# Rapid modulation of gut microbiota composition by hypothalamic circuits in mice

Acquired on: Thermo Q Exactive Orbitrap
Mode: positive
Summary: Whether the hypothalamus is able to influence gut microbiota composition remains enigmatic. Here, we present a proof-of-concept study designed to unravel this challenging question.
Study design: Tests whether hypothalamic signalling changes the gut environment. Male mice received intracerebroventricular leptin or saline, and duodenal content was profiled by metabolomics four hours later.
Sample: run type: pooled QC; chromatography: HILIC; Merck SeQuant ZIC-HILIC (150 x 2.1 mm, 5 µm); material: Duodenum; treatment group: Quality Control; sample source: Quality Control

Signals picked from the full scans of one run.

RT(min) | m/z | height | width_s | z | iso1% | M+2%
14.28 | 121.0648 | 2.9e5 | 71 | - | - | -
14.28 | 93.0651 | 1.8e5 | 58 | - | - | -
14.28 | 177.1022 | 1.4e5 | 26 | - | - | -
14.28 | 209.9459 | 1.2e5 | 61 | - | - | -
14.28 | 231.1702 | 5.8e4 | 42 | - | - | -
14.28 | 180.0870 | 5.7e4 | 51 | - | - | -
14.28 | 175.1104 | 4.3e4 | 90 | - | - | -
14.28 | 149.0744 | 4.0e4 | 45 | - | - | -
14.28 | 370.2077 | 3.9e4 | 23 | - | - | -
14.28 | 95.0240 | 3.9e4 | 331 | - | - | -
14.28 | 143.1179 | 3.8e4 | 221 | - | - | -
14.28 | 132.1070 | 3.7e4 | 29 | - | - | -
14.28 | 173.0434 | 3.7e4 | 52 | - | - | -
14.28 | 175.1163 | 3.6e4 | 42 | - | - | -
14.28 | 132.1131 | 3.6e4 | 29 | - | - | -
14.28 | 196.0039 | 3.1e4 | 48 | - | - | -
14.28 | 184.1079 | 3.0e4 | 96 | - | - | -
14.28 | 110.0546 | 3.0e4 | 83 | - | - | -
14.28 | 183.0844 | 3.0e4 | 45 | - | - | -
14.28 | 230.1861 | 2.9e4 | 39 | - | - | -
14.28 | 172.1080 | 2.9e4 | 51 | - | - | -
14.28 | 202.1549 | 2.8e4 | 19 | - | - | -
14.28 | 283.1034 | 2.6e4 | 32 | - | - | -
14.28 | 261.9171 | 2.5e4 | 45 | - | - | -
14.28 | 116.0817 | 2.5e4 | 29 | - | - | -
14.28 | 182.1539 | 2.2e4 | 52 | - | - | -
14.34 | 342.1558 | 1.1e5 | 16 | - | - | -
14.34 | 114.0999 | 5.9e4 | 42 | - | - | -
14.34 | 684.2547 | 5.5e4 | 16 | - | - | -
14.39 | 181.0144 | 4.4e4 | 96 | - | - | -
14.39 | 282.1193 | 2.6e4 | 22 | - | - | -
14.44 | 148.9934 | 2.3e5 | 55 | - | - | -
14.44 | 269.1606 | 2.0e5 | 13 | - | - | -
14.44 | 181.9882 | 1.4e5 | 64 | - | - | -
14.44 | 340.1976 | 1.3e5 | 13 | - | - | -
14.44 | 192.9444 | 1.2e5 | 45 | - | - | -
14.44 | 175.9542 | 8.5e4 | 58 | - | - | -
14.44 | 376.2955 | 6.9e4 | 173 | - | - | -
14.44 | 213.9828 | 6.1e4 | 51 | - | - | -
14.44 | 132.0032 | 4.3e4 | 51 | - | - | -
14.44 | 127.0325 | 3.5e4 | 135 | - | - | -
14.44 | 174.1278 | 3.5e4 | 93 | - | - | -
14.44 | 426.3208 | 3.5e4 | 48 | - | - | -
14.44 | 208.9183 | 3.3e4 | 42 | - | - | -
14.44 | 106.0394 | 2.6e4 | 23 | - | - | -
14.44 | 438.3208 | 2.5e4 | 23 | - | - | -
14.44 | 174.1124 | 2.2e4 | 26 | - | - | -
14.44 | 210.1237 | 2.2e4 | 19 | - | - | -
14.44 | 152.1182 | 2.1e4 | 22 | - | - | -
14.50 | 107.9668 | 6.6e5 | 61 | - | - | -
14.50 | 287.1170 | 3.9e5 | 13 | - | - | -
14.50 | 90.9767 | 1.8e5 | 64 | - | - | -
14.50 | 123.9408 | 1.1e5 | 55 | - | - | -
14.50 | 227.9255 | 8.8e4 | 58 | - | - | -
14.50 | 142.0264 | 8.8e4 | 83 | - | - | -
14.50 | 199.9753 | 8.3e4 | 55 | - | - | -
14.50 | 124.0757 | 6.9e4 | 206 | - | - | -
14.50 | 158.9219 | 5.5e4 | 55 | - | - | -
14.50 | 172.9563 | 5.2e4 | 51 | - | - | -
14.50 | 241.0016 | 5.0e4 | 51 | - | - | -
14.50 | 135.0028 | 4.7e4 | 51 | - | - | -
14.50 | 121.9744 | 4.7e4 | 48 | - | - | -
14.50 | 230.2114 | 3.5e4 | 51 | - | - | -
14.50 | 158.1539 | 3.2e4 | 16 | - | - | -
14.50 | 239.1487 | 3.1e4 | 64 | - | - | -
14.50 | 390.3000 | 3.0e4 | 61 | - | - | -
14.50 | 243.9414 | 2.8e4 | 48 | - | - | -
14.50 | 142.0975 | 2.6e4 | 103 | - | - | -
14.55 | 123.0553 | 6.2e5 | 26 | - | - | -
14.55 | 142.9386 | 5.7e4 | 42 | - | - | -
14.55 | 225.1231 | 3.3e4 | 26 | - | - | -
14.55 | 310.3102 | 2.7e4 | 39 | - | - | -
14.55 | 72.0445 | 2.5e4 | 51 | - | - | -
14.55 | 85.0607 | 2.5e4 | 19 | - | - | -
14.55 | 137.1073 | 2.3e4 | 39 | - | - | -
14.60 | 83.0580 | 4.4e5 | 93 | - | - | -
14.60 | 384.7718 | 1.5e5 | 13 | 2 | 34 | -
14.60 | 81.0425 | 1.3e5 | 48 | - | - | -
14.60 | 326.0137 | 6.6e4 | 26 | - | - | -
14.60 | 114.0552 | 6.3e4 | 68 | - | - | -
14.60 | 95.0571 | 5.6e4 | 93 | - | - | -
14.60 | 385.2553 | 4.6e4 | 35 | - | - | -
14.60 | 145.1084 | 2.6e4 | 61 | - | - | -
14.66 | 179.1542 | 3.1e4 | 16 | - | - | -
14.66 | 168.0655 | 2.6e4 | 151 | - | - | -
14.71 | 550.2052 | 3.6e5 | 16 | - | - | -
14.71 | 184.0802 | 3.0e5 | 22 | - | - | -
14.71 | 222.0291 | 2.5e5 | 29 | - | - | -
14.71 | 124.9999 | 1.8e5 | 19 | - | - | -
14.71 | 572.1874 | 1.7e5 | 16 | - | - | -
14.71 | 278.1602 | 1.6e5 | 13 | - | - | -
14.71 | 184.1397 | 1.3e5 | 16 | - | - | -
14.71 | 184.0869 | 8.1e4 | 19 | - | - | -
14.71 | 359.2398 | 7.8e4 | 32 | - | - | -
14.71 | 474.2668 | 6.4e4 | 16 | - | - | -
14.71 | 98.9837 | 6.3e4 | 16 | - | - | -
14.71 | 283.9979 | 6.0e4 | 26 | - | - | -
14.71 | 405.0911 | 5.5e4 | 13 | - | - | -
14.71 | 184.0087 | 5.2e4 | 22 | - | - | -
14.76 | 122.0845 | 8.7e5 | 16 | - | - | -
14.76 | 389.1210 | 8.5e5 | 22 | 1 | 9 | -
14.76 | 297.1319 | 2.8e5 | 19 | - | - | -
14.76 | 185.0708 | 1.9e5 | 19 | - | - | -
14.76 | 297.5881 | 1.7e5 | 22 | - | - | -
14.76 | 469.6629 | 8.9e4 | 13 | - | - | -
14.76 | 302.5656 | 8.7e4 | 16 | - | - | -
14.76 | 480.6547 | 7.7e4 | 13 | - | - | -
14.76 | 427.1055 | 7.1e4 | 16 | - | - | -
14.76 | 166.0264 | 4.8e4 | 19 | - | - | -
14.76 | 286.5971 | 4.2e4 | 13 | - | - | -
14.76 | 252.1440 | 3.5e4 | 45 | - | - | -
14.76 | 770.8468 | 3.1e4 | 13 | - | - | -
14.82 | 76.0394 | 1.0e6 | 19 | - | - | -
14.82 | 79.9898 | 6.8e5 | 38 | - | - | -
14.82 | 198.1237 | 5.6e5 | 16 | - | - | -
14.82 | 123.0553 | 4.6e5 | 16 | - | - | -
14.82 | 84.0574 | 4.5e5 | 611 | - | - | -
14.82 | 83.0629 | 4.3e5 | 32 | - | - | -
14.82 | 269.1606 | 2.2e5 | 13 | - | - | -
14.82 | 428.2864 | 1.4e5 | 16 | - | - | -
14.82 | 110.0201 | 1.0e5 | 228 | - | - | -
14.82 | 523.1437 | 4.6e4 | 13 | - | - | -
14.82 | 115.0726 | 4.4e4 | 93 | - | - | -
14.82 | 308.5789 | 4.4e4 | 16 | - | - | -
14.82 | 467.0637 | 4.3e4 | 16 | - | - | -
14.82 | 172.1332 | 4.0e4 | 122 | - | - | -
14.82 | 190.1073 | 3.8e4 | 58 | - | - | -
14.82 | 411.1029 | 3.3e4 | 16 | - | - | -
14.82 | 159.1240 | 2.7e4 | 109 | - | - | -
14.82 | 154.0611 | 2.7e4 | 54 | - | - | -
14.82 | 136.1120 | 2.3e4 | 29 | - | - | -
14.82 | 78.0460 | 2.2e4 | 26 | - | - | -
14.87 | 141.1135 | 8.5e5 | 58 | - | - | -
14.87 | 74.0601 | 7.7e5 | 80 | - | - | -
14.87 | 62.0603 | 5.9e5 | 215 | - | - | -
14.87 | 60.0811 | 2.2e5 | 512 | - | - | -
14.87 | 274.0424 | 1.0e5 | 26 | - | - | -
14.87 | 304.0319 | 1.0e5 | 29 | - | - | -
14.87 | 229.1545 | 7.7e4 | 29 | - | - | -
14.87 | 474.0983 | 7.4e4 | 22 | - | - | -
14.87 | 228.0371 | 5.4e4 | 35 | - | - | -
14.87 | 487.0983 | 5.1e4 | 16 | - | - | -
14.87 | 192.1019 | 4.8e4 | 119 | - | - | -
14.87 | 106.0685 | 4.8e4 | 125 | - | - | -
14.87 | 135.0916 | 3.7e4 | 87 | - | - | -
14.87 | 295.2264 | 3.0e4 | 87 | - | - | -
14.87 | 186.0872 | 2.8e4 | 48 | - | - | -
14.87 | 172.0968 | 2.4e4 | 74 | - | - | -
14.87 | 87.0441 | 2.3e4 | 26 | - | - | -
14.92 | 322.1870 | 6.0e5 | 16 | 1 | 17 | -
14.92 | 331.2337 | 1.8e5 | 13 | - | - | -
14.92 | 291.0326 | 1.7e5 | 16 | - | - | -
14.92 | 124.0755 | 7.1e4 | 13 | - | - | -
14.92 | 325.0243 | 4.3e4 | 26 | - | - | -
14.92 | 264.0137 | 4.2e4 | 22 | - | - | -
14.92 | 342.0146 | 3.5e4 | 22 | - | - | -
14.92 | 314.9955 | 3.5e4 | 22 | - | - | -
14.92 | 228.1342 | 3.3e4 | 35 | - | - | -
14.92 | 168.1132 | 3.1e4 | 54 | - | - | -
14.92 | 355.3396 | 2.9e4 | 90 | - | - | -
14.98 | 114.0622 | 2.6e5 | 87 | - | - | -
14.98 | 61.0399 | 2.5e5 | 476 | - | - | -
14.98 | 374.2394 | 1.0e5 | 16 | - | - | -
14.98 | 365.2180 | 8.4e4 | 13 | - | - | -
15.03 | 326.0043 | 1.7e5 | 26 | - | - | -
15.03 | 487.0880 | 7.6e4 | 16 | - | - | -
15.03 | 114.0552 | 6.3e4 | 61 | - | - | -
15.03 | 146.0923 | 5.3e4 | 344 | - | - | -
15.03 | 348.3104 | 3.4e4 | 35 | - | - | -
15.03 | 396.3103 | 3.2e4 | 42 | - | - | -
15.03 | 172.1080 | 2.8e4 | 45 | - | - | -
15.03 | 300.2892 | 2.6e4 | 116 | - | - | -
15.03 | 189.1022 | 2.3e4 | 35 | - | - | -
15.08 | 123.0553 | 7.4e5 | 93 | - | - | -
15.08 | 262.0505 | 5.8e5 | 13 | - | - | -
15.08 | 304.0224 | 4.8e5 | 16 | - | - | -
15.08 | 142.9386 | 3.3e5 | 32 | - | - | -
15.08 | 252.9769 | 1.9e5 | 13 | - | - | -
15.08 | 133.0277 | 1.8e5 | 10 | - | - | -
15.08 | 137.9832 | 1.8e5 | 16 | - | - | -
15.08 | 157.0608 | 1.8e5 | 32 | - | - | -
15.08 | 169.0607 | 1.6e5 | 54 | - | - | -
15.08 | 257.9322 | 1.5e5 | 13 | - | - | -
15.08 | 248.0215 | 1.4e5 | 10 | - | - | -
15.08 | 465.1066 | 4.6e4 | 19 | - | - | -
15.08 | 271.0743 | 4.4e4 | 52 | - | - | -
15.08 | 155.0451 | 3.8e4 | 45 | - | - | -
15.08 | 200.1029 | 3.6e4 | 129 | - | - | -
15.08 | 441.3398 | 3.3e4 | 206 | - | - | -
15.08 | 141.9834 | 3.3e4 | 64 | - | - | -
15.08 | 105.9535 | 2.5e4 | 61 | - | - | -
15.14 | 206.1144 | 6.2e5 | 16 | - | - | -
15.14 | 197.1032 | 3.9e5 | 19 | - | - | -
15.14 | 183.9651 | 1.9e5 | 26 | - | - | -
15.14 | 384.7718 | 1.6e5 | 16 | 2 | 54 | -
15.14 | 262.8876 | 1.2e5 | 16 | - | - | -
15.14 | 186.1362 | 1.0e5 | 13 | - | - | -
15.14 | 158.9124 | 8.8e4 | 22 | - | - | -
15.14 | 234.9468 | 7.7e4 | 19 | - | - | -
15.14 | 156.0655 | 5.1e4 | 74 | - | - | -
